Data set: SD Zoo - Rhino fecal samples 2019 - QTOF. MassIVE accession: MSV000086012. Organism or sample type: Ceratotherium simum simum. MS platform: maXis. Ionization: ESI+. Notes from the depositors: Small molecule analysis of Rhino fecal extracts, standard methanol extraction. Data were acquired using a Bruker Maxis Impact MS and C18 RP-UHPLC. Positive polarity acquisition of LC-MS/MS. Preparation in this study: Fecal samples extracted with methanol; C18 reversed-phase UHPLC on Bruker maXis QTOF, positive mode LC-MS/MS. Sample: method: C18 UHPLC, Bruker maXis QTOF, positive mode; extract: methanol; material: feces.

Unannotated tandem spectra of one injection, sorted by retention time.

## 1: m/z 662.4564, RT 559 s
123.0434 5
157.1219 3
197.0812 2
209.0777 2
237.1123 2
271.1262 2
323.1411 2
640.4324 3
640.9343 4
641.9368 2
659.4966 2
662.4536 100

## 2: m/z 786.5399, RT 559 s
137.0589 4
153.0582 2
175.1324 2
181.0826 2
193.0842 2
197.0788 2
211.0988 2
229.0323 2
237.1111 3
237.1483 2
255.1216 2
295.1544 2
311.1541 3
323.1441 2
339.1829 2
369.1895 4
385.1877 2
393.2280 2
397.1864 2
425.2194 2
475.2902 2
786.5408 100

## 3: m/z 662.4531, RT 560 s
123.0419 3
137.0590 2
184.8895 2
197.0821 2
209.0768 3
235.1312 2
237.1124 3
295.1521 2
323.1497 3
640.4327 4
640.9204 2
641.4308 2
659.4249 2
659.4946 2
660.4615 2
662.4534 100

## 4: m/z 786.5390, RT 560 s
123.0420 2
137.0587 3
177.0882 2
181.0862 2
191.0305 2
191.0664 1
195.0996 2
209.0757 3
223.0974 2
237.1106 2
255.1243 2
283.1181 1
291.2204 2
293.1718 2
311.1337 1
329.1550 1
353.1990 1
369.1786 2
385.1810 2
409.2126 2
425.2191 1
786.5411 100

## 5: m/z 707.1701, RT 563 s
123.0422 3
137.0594 3
177.0889 3
181.0872 3
193.0895 2
197.0782 2
237.1132 4
239.0879 2
289.1417 2
295.1487 4
300.0647 3
329.1584 3
337.1623 2
343.0088 3
355.0696 4
357.0753 2
358.0650 2
359.0350 2
361.0265 2
371.1913 2
704.4280 2
707.1693 100

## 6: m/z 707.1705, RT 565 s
137.0584 3
179.0686 2
197.0764 2
209.0765 2
223.0637 2
225.0703 3
237.1109 4
251.1255 2
255.1203 3
267.1273 2
285.1263 3
295.1509 3
300.0660 2
311.1475 2
329.1615 2
351.1828 3
355.0678 4
356.0684 2
367.1746 2
705.3608 3
705.3935 3
707.1708 100

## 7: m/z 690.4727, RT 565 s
123.0427 2
179.1050 1
181.0860 2
195.0992 1
197.0778 1
209.0818 1
211.0968 1
223.0935 1
255.1189 1
291.1603 1
295.1546 3
311.1481 2
313.1646 1
325.1686 1
329.1609 1
351.1783 1
363.1794 1
381.1913 1
385.1767 1
669.4549 1
687.4023 1
690.4730 100

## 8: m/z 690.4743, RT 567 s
123.0431 2
137.0577 1
157.1236 1
195.0974 1
197.0795 1
209.0761 1
211.0970 1
237.1027 1
249.1068 1
295.1549 1
305.1311 1
311.1500 1
312.1499 1
329.1606 1
351.1823 1
381.1968 1
669.4467 1
670.4500 1
687.3563 1
687.4489 1
688.3633 1
690.4720 100

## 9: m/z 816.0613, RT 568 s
123.0414 3
137.0561 3
179.0673 3
181.0810 3
207.1051 2
209.0787 3
223.0940 3
235.1286 2
237.1125 6
253.1011 2
255.1225 3
267.1199 4
295.1530 5
321.1319 2
325.1633 3
365.1629 2
397.1816 2
401.1775 3
425.2148 3
435.2401 2
814.5497 10
816.0615 100

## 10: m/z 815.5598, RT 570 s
117.0922 2
123.0415 2
137.0597 2
181.0864 3
193.0833 2
197.0805 2
209.0811 1
211.0964 2
223.0965 2
251.1224 2
291.1666 2
295.1547 2
309.1698 2
311.1422 2
325.1679 3
368.1744 2
397.1823 2
425.2130 2
459.2202 1
471.2262 2
813.5369 2
815.5583 100

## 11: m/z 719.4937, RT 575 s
123.0414 5
137.0583 3
191.0301 1
197.0786 2
209.0785 4
237.1089 2
249.1074 1
251.1264 2
253.1034 2
267.1539 1
295.1518 2
309.1312 2
311.1459 2
329.1617 2
345.1604 2
409.2286 2
417.2051 2
423.1988 1
449.2022 2
717.4853 2
717.8150 1
719.4929 100

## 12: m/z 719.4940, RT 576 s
123.0423 2
124.0416 1
157.1221 1
179.0688 1
193.0843 1
197.0815 3
209.0788 2
237.1099 2
251.1272 1
267.1267 1
269.1389 1
285.1338 1
293.1447 1
295.1519 1
307.1517 1
325.1610 1
327.1859 1
329.1487 2
377.1924 1
441.2056 1
717.5718 1
719.4919 100

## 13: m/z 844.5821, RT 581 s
123.0428 6
175.1379 3
181.0877 4
195.0987 2
197.0779 4
237.1133 4
255.1193 2
285.1276 3
295.1196 2
311.1472 4
335.1832 2
351.1768 2
367.1802 2
369.1908 3
381.1841 2
399.2022 3
425.2456 2
441.2132 2
457.2417 3
483.2231 2
483.2564 2
844.5811 100

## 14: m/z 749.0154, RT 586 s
123.0411 3
137.0569 3
184.8873 2
195.1014 5
197.0764 2
209.0776 2
237.1121 6
255.1197 2
263.1656 2
267.1233 1
269.1432 2
281.1291 2
293.1367 2
295.1545 2
311.1522 2
329.1608 2
341.1593 2
353.1907 2
385.1826 2
397.1869 2
411.1992 2
749.0160 100

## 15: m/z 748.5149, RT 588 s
99.0845 1
115.0767 1
123.0409 2
123.0807 1
125.0223 1
137.0564 1
181.0862 2
197.0787 2
209.0875 1
211.0979 1
237.1105 3
255.1196 1
307.1148 1
329.1519 2
351.1788 1
369.1940 1
383.2068 1
385.1855 1
409.2255 1
427.2296 1
457.2433 1
748.5139 100

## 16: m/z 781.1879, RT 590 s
123.0417 5
181.0822 3
197.0776 4
223.0664 3
223.0950 4
237.1083 3
251.1251 3
277.1485 3
295.1508 3
297.0852 3
299.0623 4
355.0697 5
356.0722 4
357.0694 7
360.0308 3
361.0270 4
369.1900 3
748.5157 5
749.0081 3
749.5201 3
777.5527 3
781.1890 100

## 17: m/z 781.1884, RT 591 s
123.0420 2
137.0586 2
177.0887 3
181.0850 3
193.0853 2
195.1005 3
223.0671 3
293.1375 2
299.0646 3
341.1595 4
355.0720 7
356.0732 5
357.0669 7
369.1892 3
372.1001 2
373.1009 3
409.2200 2
421.2322 2
777.5526 4
778.0380 7
778.5513 4
781.1882 100

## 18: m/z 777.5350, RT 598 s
123.0424 3
137.0578 3
181.0855 3
195.1004 2
197.0807 2
223.0930 2
237.1124 3
251.1240 3
269.1402 2
271.1083 2
299.0577 2
312.1530 2
323.1497 2
325.1593 2
329.1575 2
330.1786 2
355.0720 2
371.1049 2
381.1869 2
459.2119 2
775.4358 2
777.5339 100

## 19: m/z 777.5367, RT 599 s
123.0440 2
137.0578 2
157.1227 2
179.1034 2
181.0860 3
195.1010 2
197.0799 2
209.0771 2
223.0995 2
237.1150 3
238.1165 1
253.1043 2
269.1375 1
329.1589 2
341.1581 1
381.1771 2
401.1794 2
409.2290 2
435.1959 2
455.1974 1
775.3947 1
777.5341 100

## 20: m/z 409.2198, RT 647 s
123.0417 35
177.0886 14
179.0678 51
179.1042 23
181.0852 15
193.0846 20
195.0981 17
209.0787 13
221.1163 18
223.0960 20
237.1102 100
238.1118 14
251.1247 24
277.1432 13
291.1599 16
293.1366 15
295.1533 16
349.1678 19
349.1999 17
351.1758 35
407.2071 17
409.2213 51

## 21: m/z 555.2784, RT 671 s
123.0420 89
137.0582 42
179.0699 38
179.1039 49
181.0846 74
193.0832 41
195.1000 94
197.0787 59
209.0794 71
211.0981 28
223.0940 28
237.1085 100
251.1266 62
253.1084 42
255.1223 33
267.1209 44
295.1524 62
309.1280 29
309.1674 37
311.1478 31
552.6375 57
553.2922 36

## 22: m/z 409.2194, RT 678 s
123.0419 27
177.0885 28
179.0681 58
179.1076 25
181.0835 18
193.0829 21
195.0989 52
209.0782 17
221.1156 15
223.0930 29
235.1291 20
237.1111 100
277.1411 19
291.1592 27
293.1357 24
295.1533 19
349.1628 20
349.1991 17
351.1769 37
407.2049 20
407.2394 18
409.2182 48

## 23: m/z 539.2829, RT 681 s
123.0424 12
137.0579 7
179.0701 5
181.0856 11
195.0991 6
197.0798 5
221.1159 5
223.0952 5
235.1306 6
237.1107 15
251.1266 5
279.1565 4
281.2955 14
282.2810 100
283.2834 18
295.1530 9
299.3063 13
351.1793 6
409.2234 4
537.2629 8
537.3004 6
539.2870 6

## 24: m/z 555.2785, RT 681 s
123.0424 100
137.0578 27
179.0690 31
181.0853 58
193.0861 37
195.1003 50
197.0762 37
211.0935 22
235.1311 46
237.1098 75
251.1254 31
253.1064 34
255.1217 24
295.1541 36
309.1671 31
311.1472 50
325.1586 25
351.1841 23
353.1918 23
552.6328 41
553.2626 25
553.2992 25

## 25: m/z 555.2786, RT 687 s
121.0644 31
123.0419 86
137.0582 39
158.9648 37
163.0735 31
179.0693 38
181.0844 100
193.0836 33
195.1002 83
197.0797 33
223.0954 36
226.9526 29
235.1312 47
237.1116 100
251.1256 54
253.1054 35
267.1212 66
293.1362 41
295.1531 65
309.1669 30
552.6401 36
553.2982 62

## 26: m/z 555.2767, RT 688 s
123.0426 97
137.0584 45
179.0684 28
181.0855 51
195.0985 43
197.0769 28
209.0792 25
221.1152 26
223.0921 27
235.1299 32
237.1103 100
253.1436 27
255.1192 26
267.1203 24
293.1335 26
293.1720 31
295.1510 41
309.1322 28
309.1685 29
311.1467 34
552.6385 31
553.2948 52

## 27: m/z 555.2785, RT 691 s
123.0420 100
137.0590 24
158.9655 31
179.0675 31
181.0845 55
195.0999 32
197.0807 23
226.9536 38
235.1317 26
237.1102 78
251.1277 26
267.1239 24
279.1230 22
293.1741 28
295.1157 25
295.1525 28
296.1555 26
311.1479 28
323.1509 21
325.1641 22
552.6379 37
553.2932 40

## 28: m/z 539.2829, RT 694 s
123.0416 48
137.0586 17
179.0678 26
181.0838 23
193.0831 29
195.0996 51
197.0804 14
209.0781 25
235.1333 26
237.1101 65
239.1236 16
251.1268 18
265.1060 15
282.2794 100
283.2816 17
295.1516 39
299.3060 17
351.1791 21
353.1945 15
537.2582 22
537.3014 27
539.2908 24

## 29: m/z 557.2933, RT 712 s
123.0427 84
137.0583 57
158.9636 35
179.0669 36
181.0840 69
193.0868 36
195.1005 54
197.0804 47
223.0929 31
226.9508 36
235.1323 27
237.1105 100
251.1270 37
253.1039 33
255.1206 34
267.1205 31
283.1147 26
295.1534 76
311.1462 31
351.1805 28
555.2802 27
557.2921 44
